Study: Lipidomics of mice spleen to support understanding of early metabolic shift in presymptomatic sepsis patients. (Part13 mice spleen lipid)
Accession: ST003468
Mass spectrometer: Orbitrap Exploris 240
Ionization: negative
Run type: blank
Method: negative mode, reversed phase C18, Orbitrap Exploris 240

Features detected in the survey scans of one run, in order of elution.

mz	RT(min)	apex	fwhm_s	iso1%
258.819	5.24	2.2e4	3	-
427.858	5.26	3.5e4	24	-
306.919	5.26	2.9e4	43	-
323.884	5.26	2.7e4	29	-
393.172	5.26	2.3e4	9	-
696.794	5.26	2.2e4	51	-
201.071	5.28	4.2e4	8	-
280.905	5.28	2.5e4	18	-
305.900	5.28	2.2e4	18	-
265.904	5.29	2.3e4	14	-
299.905	5.29	2.2e4	7	-
233.915	5.29	2.2e4	25	-
712.775	5.30	3.2e4	25	-
359.973	5.30	2.9e4	40	-
432.857	5.30	2.4e4	25	-
566.146	5.30	2.1e4	10	-
362.940	5.31	2.8e4	28	-
234.158	5.31	2.4e4	32	-
541.839	5.32	2.1e4	12	-
544.839	5.33	2.3e4	19	-
460.876	5.34	2.7e4	48	-
326.904	5.36	3.1e4	14	-
243.947	5.36	2.6e4	24	-
528.863	5.36	2.4e4	22	-
315.965	5.37	2.7e4	8	-
617.225	5.37	2.5e4	11	-
684.826	5.37	2.2e4	12	-
298.156	5.39	2.1e4	34	-
783.128	5.40	3.9e4	5	80
530.867	5.40	2.9e4	6	-
794.022	5.41	3.9e4	5	-
792.023	5.42	3.7e4	4	-
318.852	5.42	2.1e4	5	-
514.833	5.43	3.3e4	56	-
201.821	5.43	2.6e4	5	-
520.832	5.43	2.4e4	25	-
525.866	5.45	2.5e4	11	-
560.885	5.45	2.3e4	15	-
436.877	5.46	2.9e4	34	-
550.797	5.46	2.7e4	21	-
582.881	5.46	2.3e4	12	-
462.879	5.47	2.6e4	34	-
381.858	5.47	2.4e4	14	-
395.908	5.48	3.4e4	70	-
564.829	5.48	3.3e4	11	-
343.910	5.50	3.2e4	67	-
836.779	5.50	2.4e4	10	-
233.914	5.50	2.2e4	5	-
305.215	5.51	2.2e4	4	-
650.796	5.51	2.1e4	5	-
208.936	5.52	2.8e4	12	-
618.785	5.52	2.8e4	15	-
306.909	5.52	2.4e4	17	-
255.770	5.54	3.2e4	67	-
310.858	5.54	3.1e4	18	-
514.833	5.55	2.6e4	23	-
304.903	5.55	2.4e4	42	-
272.959	5.57	3.1e4	37	-
214.783	5.57	2.5e4	30	-
541.840	5.58	2.3e4	13	-
718.784	5.60	2.4e4	7	-
309.895	5.60	2.3e4	9	-
253.773	5.60	2.1e4	6	-
211.831	5.61	2.2e4	22	-
618.785	5.62	3.6e4	11	-
234.912	5.62	3.0e4	9	-
212.946	5.62	2.4e4	21	-
522.195	5.62	2.3e4	7	-
280.905	5.62	2.2e4	15	-
315.965	5.62	2.2e4	11	-
291.884	5.64	2.4e4	9	-
519.850	5.64	2.4e4	11	-
564.148	5.65	2.4e4	17	-
254.924	5.65	2.2e4	13	-
660.825	5.66	3.0e4	7	-
336.930	5.66	2.6e4	44	-
625.803	5.66	2.5e4	11	-
513.169	5.66	2.2e4	13	-
452.845	5.67	2.2e4	27	-
390.873	5.69	3.0e4	7	-
830.980	5.69	2.5e4	3	-
213.871	5.69	2.2e4	25	-
608.811	5.70	2.4e4	4	-
299.919	5.70	2.3e4	13	-
500.845	5.70	2.1e4	9	-
843.007	5.70	2.1e4	7	-
850.038	5.71	2.7e4	9	-
313.856	5.71	2.1e4	15	-
504.863	5.72	2.2e4	7	-
784.763	5.72	2.1e4	5	-
420.841	5.73	3.2e4	24	-
848.041	5.73	3.2e4	9	-
211.949	5.73	3.1e4	23	-
486.882	5.75	5.0e4	126	-
842.007	5.75	4.1e4	10	-
588.820	5.76	3.3e4	17	-
500.141	5.76	2.2e4	7	-
687.774	5.77	2.6e4	37	-
279.857	5.77	2.6e4	79	-
535.289	5.77	2.2e4	11	-
841.010	5.78	5.1e4	10	-
829.980	5.78	4.7e4	7	-
528.863	5.78	2.4e4	9	-
273.918	5.78	2.3e4	6	-
370.886	5.78	2.3e4	11	-
656.808	5.79	3.3e4	7	-
450.845	5.79	2.2e4	5	-
238.932	5.80	2.7e4	21	-
505.802	5.80	2.3e4	11	-
253.773	5.80	2.3e4	15	-
566.146	5.80	2.1e4	5	-
436.817	5.81	2.2e4	36	-
312.857	5.82	3.0e4	34	-
302.899	5.82	2.4e4	8	-
307.935	5.82	2.1e4	13	-
774.809	5.84	3.4e4	56	-
232.922	5.84	2.2e4	5	-
248.849	5.87	3.1e4	15	-
243.947	5.87	2.1e4	18	-
359.973	5.88	2.3e4	19	-
309.174	5.88	2.3e4	7	-
254.917	5.89	3.0e4	9	-
291.200	5.89	2.9e4	25	-
522.195	5.89	2.2e4	14	-
625.803	5.90	2.6e4	16	-
432.857	5.91	2.4e4	30	-
452.845	5.91	2.2e4	11	-
362.941	5.92	2.3e4	5	-
304.939	5.92	2.2e4	8	-
305.900	5.94	2.8e4	9	-
374.846	5.96	2.4e4	17	-
722.795	5.97	3.3e4	121	-
206.966	5.97	2.7e4	11	-
284.899	5.97	2.4e4	11	-
712.838	5.97	2.4e4	10	-
634.822	5.98	2.7e4	19	-
315.965	5.99	2.8e4	9	-
323.900	5.99	2.7e4	56	-
329.085	6.00	2.8e4	19	-
322.873	6.00	2.2e4	9	-
223.848	6.00	2.2e4	23	-
564.830	6.01	2.9e4	9	-
381.859	6.01	2.6e4	25	-
593.854	6.01	2.3e4	8	-
236.759	6.02	2.2e4	13	-
285.853	6.04	3.2e4	9	-
514.164	6.04	2.7e4	14	-
361.889	6.06	4.3e4	9	-
684.827	6.06	2.7e4	4	-
241.883	6.06	2.2e4	8	-
307.935	6.07	2.5e4	5	-
836.778	6.07	2.1e4	10	-
255.770	6.08	2.4e4	8	-
462.879	6.08	2.4e4	19	-
265.904	6.08	2.4e4	15	-
520.832	6.09	3.5e4	44	-
291.884	6.09	3.1e4	31	-
518.833	6.09	2.9e4	10	-
367.906	6.09	2.9e4	15	-
429.877	6.09	2.6e4	6	-
450.846	6.09	2.3e4	6	-
299.919	6.09	2.2e4	21	-
525.866	6.11	3.0e4	19	-
362.940	6.12	3.4e4	33	-
420.841	6.12	3.2e4	4	-
608.331	6.13	2.4e4	13	-
693.794	6.13	2.1e4	5	-
304.939	6.13	2.1e4	5	-
628.806	6.14	3.9e4	37	-
976.135	6.14	3.1e4	5	-
306.858	6.14	2.3e4	5	-
981.079	6.15	4.6e4	5	-
354.913	6.15	2.3e4	31	-
239.060	6.17	5.4e4	7	-
458.861	6.17	4.3e4	30	-
979.081	6.17	3.4e4	4	-
687.774	6.17	3.0e4	12	-
203.060	6.17	2.1e4	23	-
994.049	6.18	4.8e4	5	70
867.186	6.18	2.7e4	7	-
313.079	6.18	2.6e4	5	-
504.805	6.18	2.1e4	7	-
227.795	6.18	2.1e4	7	-
992.051	6.19	4.3e4	6	-
223.028	6.19	3.5e4	10	-
696.794	6.19	3.1e4	23	-
420.068	6.19	2.8e4	26	-
222.028	6.19	2.8e4	9	-
495.845	6.19	2.7e4	26	-
508.816	6.19	2.5e4	19	-
618.785	6.20	3.1e4	22	-
323.884	6.20	2.8e4	10	-
201.071	6.21	4.3e4	13	-
393.172	6.21	2.9e4	12	-
327.921	6.22	3.3e4	13	-
460.876	6.22	3.1e4	11	-
257.955	6.22	2.7e4	29	-
560.885	6.22	2.2e4	5	-
250.145	6.23	2.3e4	23	-
306.919	6.24	3.2e4	18	-
285.853	6.24	2.4e4	6	-
625.804	6.24	2.4e4	11	-
212.947	6.24	2.2e4	24	-
712.837	6.25	2.3e4	9	-
318.937	6.27	2.5e4	48	-
247.840	6.27	2.4e4	9	-
582.880	6.28	2.5e4	11	-
528.863	6.28	2.3e4	7	-
201.822	6.29	2.9e4	49	-
219.950	6.29	2.7e4	11	-
588.820	6.30	2.9e4	33	-
211.831	6.30	2.9e4	35	-
774.747	6.30	2.4e4	7	-
243.947	6.30	2.3e4	9	-
315.965	6.30	2.1e4	9	-
273.918	6.30	2.1e4	9	-
436.877	6.31	2.3e4	10	-
280.905	6.31	2.3e4	15	-
324.882	6.32	2.7e4	14	-
208.936	6.32	2.7e4	31	-
227.795	6.32	2.5e4	4	-
265.887	6.32	2.2e4	13	-
482.811	6.33	3.7e4	9	-
367.906	6.33	3.0e4	6	-
514.164	6.33	2.1e4	9	-
410.812	6.34	2.2e4	11	-
302.899	6.35	2.4e4	10	-
255.770	6.37	2.7e4	25	-
650.794	6.37	2.3e4	10	-
784.765	6.38	2.8e4	9	-
521.846	6.38	2.2e4	3	-
206.966	6.39	2.6e4	7	-
320.875	6.40	2.7e4	21	-
311.875	6.40	2.5e4	7	-
417.077	6.40	2.1e4	7	-
309.895	6.40	2.1e4	21	-
285.853	6.42	2.9e4	6	-
687.773	6.42	2.4e4	14	-
309.174	6.43	2.5e4	25	-
227.795	6.43	2.3e4	7	-
458.129	6.43	2.2e4	5	-
203.060	6.44	2.9e4	16	-
389.891	6.45	3.5e4	69	-
238.871	6.45	3.1e4	15	-
328.881	6.45	2.2e4	3	-
616.839	6.47	2.7e4	13	-
370.886	6.47	2.3e4	11	-
280.905	6.47	2.3e4	3	-
528.863	6.47	2.3e4	5	-
706.758	6.47	2.2e4	9	-
656.806	6.48	2.3e4	4	-
291.200	6.49	2.9e4	21	-
530.867	6.49	2.4e4	8	-
712.838	6.49	2.3e4	6	-
211.949	6.49	2.1e4	7	-
564.829	6.50	2.9e4	19	-
608.331	6.50	2.2e4	19	-
514.833	6.51	3.4e4	37	-
436.816	6.51	2.9e4	10	-
495.845	6.51	2.3e4	11	-
312.857	6.51	2.1e4	4	-
232.922	6.51	2.1e4	9	-
361.889	6.52	2.8e4	14	-
712.775	6.52	2.7e4	21	-
384.875	6.53	3.8e4	95	-
634.822	6.53	3.3e4	25	-
212.946	6.53	3.0e4	11	-
304.903	6.53	2.7e4	25	-
216.937	6.53	2.2e4	4	-
550.798	6.54	3.1e4	19	-
506.132	6.54	2.5e4	5	-
500.141	6.54	2.5e4	11	-
876.521	6.55	3.4e4	5	-
622.856	6.55	3.3e4	23	-
574.177	6.55	2.8e4	28	-
436.877	6.55	2.5e4	11	-
586.820	6.56	5.5e4	7	-
344.885	6.56	5.3e4	9	-
524.850	6.56	5.3e4	72	-
289.938	6.56	4.6e4	10	-
201.941	6.56	2.4e4	14	-
336.930	6.56	2.3e4	6	-
248.849	6.58	3.4e4	29	-
541.839	6.58	2.7e4	17	-
318.937	6.58	2.6e4	5	-
551.237	6.59	4.1e4	6	-
598.242	6.59	3.8e4	6	-
576.802	6.59	3.8e4	44	-
938.490	6.59	3.8e4	6	-
267.847	6.59	3.7e4	7	-
458.861	6.59	3.6e4	13	-
522.195	6.59	2.8e4	21	-
607.269	6.60	5.6e4	7	-
231.871	6.60	5.3e4	19	-
774.807	6.60	4.5e4	5	-
315.965	6.60	3.2e4	3	-
535.289	6.60	3.1e4	7	-
513.169	6.60	2.8e4	7	-
211.949	6.60	2.3e4	17	-
560.885	6.60	2.1e4	15	-
601.233	6.60	2.1e4	6	-
578.236	6.61	5.4e4	7	-
597.240	6.61	5.2e4	8	-
390.873	6.61	3.6e4	31	-
457.879	6.61	3.3e4	30	-
514.164	6.61	3.0e4	15	-
508.816	6.61	2.4e4	16	-
608.269	6.62	4.1e4	7	-
361.889	6.62	3.2e4	6	-
566.261	6.62	2.8e4	5	-
219.950	6.62	2.3e4	7	-
616.839	6.63	2.6e4	9	-
501.859	6.64	3.7e4	35	-
241.883	6.64	2.1e4	5	-
204.940	6.65	3.3e4	9	-
588.820	6.65	3.1e4	7	-
748.741	6.65	2.3e4	3	-
343.909	6.65	2.3e4	7	-
768.791	6.66	3.7e4	75	-
285.853	6.66	3.1e4	29	-
359.973	6.66	3.0e4	19	-
298.156	6.66	2.8e4	15	-
230.766	6.68	2.4e4	7	-
275.906	6.68	2.2e4	11	-
420.841	6.69	5.4e4	5	-
482.811	6.69	3.3e4	7	-
520.832	6.69	2.7e4	20	-
391.887	6.70	3.6e4	25	-
323.900	6.70	2.3e4	10	-
504.804	6.70	2.1e4	7	-
305.927	6.71	3.8e4	190	-
389.891	6.71	3.1e4	61	-
393.171	6.71	2.1e4	8	-
211.831	6.73	2.4e4	6	-
317.892	6.73	2.1e4	5	-
625.803	6.74	3.1e4	11	-
588.820	6.74	2.9e4	3	-
232.922	6.74	2.2e4	7	-
247.840	6.74	2.2e4	13	-
628.806	6.75	4.0e4	20	-
774.808	6.75	3.2e4	17	-
514.833	6.75	2.9e4	16	-
244.849	6.75	2.7e4	11	-
525.866	6.75	2.6e4	31	-
617.226	6.75	2.5e4	21	-
460.876	6.75	2.2e4	16	-
644.788	6.77	3.6e4	28	-
272.959	6.77	3.0e4	4	-
381.859	6.77	2.2e4	10	-
618.222	6.78	5.8e4	9	-
250.980	6.78	2.3e4	8	-
310.858	6.79	3.5e4	24	-
436.877	6.79	2.8e4	19	-
535.289	6.79	2.6e4	9	-
790.782	6.79	2.5e4	31	-
312.857	6.79	2.4e4	22	-
233.915	6.79	2.4e4	17	-
619.787	6.80	4.3e4	28	-
238.871	6.80	3.0e4	11	-
564.829	6.80	2.4e4	23	-
465.247	6.80	2.2e4	10	-
306.909	6.80	2.2e4	4	-
420.068	6.81	3.1e4	31	-
582.814	6.81	2.7e4	7	-
291.200	6.81	2.7e4	32	-
216.781	6.82	3.4e4	33	-
212.947	6.82	2.9e4	9	-
309.174	6.82	2.9e4	19	-
337.206	6.82	2.6e4	9	-
634.761	6.82	2.2e4	8	-
291.884	6.83	2.7e4	13	-
436.816	6.83	2.5e4	10	-
227.795	6.83	2.5e4	11	-
222.028	6.83	2.4e4	23	-
530.866	6.83	2.2e4	9	-
214.783	6.84	3.0e4	29	-
421.841	6.84	3.0e4	19	-
238.932	6.84	2.4e4	18	-
505.802	6.84	2.2e4	6	-
201.941	6.84	2.1e4	7	-
716.777	6.85	2.5e4	11	-
324.882	6.85	2.4e4	13	-
329.085	6.85	2.4e4	11	-
359.871	6.87	3.2e4	11	-
687.774	6.87	2.3e4	12	-
576.175	6.88	2.3e4	9	-
243.947	6.88	2.2e4	16	-
302.899	6.88	2.1e4	6	-
323.997	6.88	2.1e4	6	-
530.806	6.89	2.1e4	5	-
541.839	6.89	2.1e4	5	-
257.955	6.90	2.7e4	34	-
280.941	6.90	2.3e4	21	-
712.774	6.91	3.1e4	29	-
764.779	6.91	2.2e4	9	-
656.807	6.91	2.1e4	7	-
728.812	6.92	2.6e4	5	-
247.840	6.92	2.5e4	7	-
201.822	6.92	2.2e4	17	-
305.900	6.94	2.3e4	6	-
